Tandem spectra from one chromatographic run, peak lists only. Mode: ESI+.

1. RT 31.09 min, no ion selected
- intense, over 40%: 418.6000,432.1000,440.8000,577.8000,624.5000,723.5000,786.0000,829.6000,860.6000,882.7000

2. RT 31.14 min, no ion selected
- intense, over 40%: 482.9000,522.4000,602.3000,664.2000,695.0000,801.1000,854.2000,862.9000,938.1000,960.3000

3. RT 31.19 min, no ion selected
- intense, over 40%: 454.5000,463.2000,485.4000,530.4000,604.8000,738.4000,803.6000,834.5000,887.5000,909.7000

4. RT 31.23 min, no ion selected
- intense, over 40%: 421.5000,545.3000,620.4000,629.1000,708.8000,717.5000,730.9000,797.1000,885.6000,916.4000

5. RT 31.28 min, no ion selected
- intense, over 40%: 529.8000,552.1000,574.3000,627.3000,649.4000,711.2000,733.3000,786.3000,808.5000,980.7000

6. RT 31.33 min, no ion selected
- intense, over 40%: 408.7000,514.7000,559.0000,589.9000,673.8000,695.9000,735.4000,789.6000,868.4000,877.1000

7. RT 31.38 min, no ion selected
- intense, over 40%: 450.8000,481.7000,556.9000,570.4000,640.8000,715.0000,769.1000,939.7000,959.1000,990.0000

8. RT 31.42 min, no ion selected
- intense, over 40%: 448.8000,501.8000,546.1000,629.9000,753.5000,811.2000,820.0000,842.1000,873.0000,917.3000

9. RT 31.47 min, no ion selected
- intense, over 40%: 473.3000,517.6000,529.7000,729.6000,796.0000,826.9000,871.1000,902.0000,924.1000,999.2000

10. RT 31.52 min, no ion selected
- intense, over 40%: 403.9000,458.1000,466.8000,489.0000,533.2000,639.2000,661.4000,811.6000,833.7000,895.5000

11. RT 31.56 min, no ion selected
- intense, over 40%: 416.3000,438.5000,447.2000,500.3000,527.2000,529.3000,584.2000,721.2000,752.1000,889.1000

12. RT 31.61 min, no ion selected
- intense, over 40%: 410.0000,449.6000,471.8000,529.7000,555.7000,661.8000,745.7000,790.0000,851.9000,935.8000

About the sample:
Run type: medium control
Method: P184 scan
Sample: material: Epithelial cells
Title: Glucose-6-phosphate-dehydrogenase on old peroxisomes maintains self-renewal of epithelial stem cells after asymmetric cell division
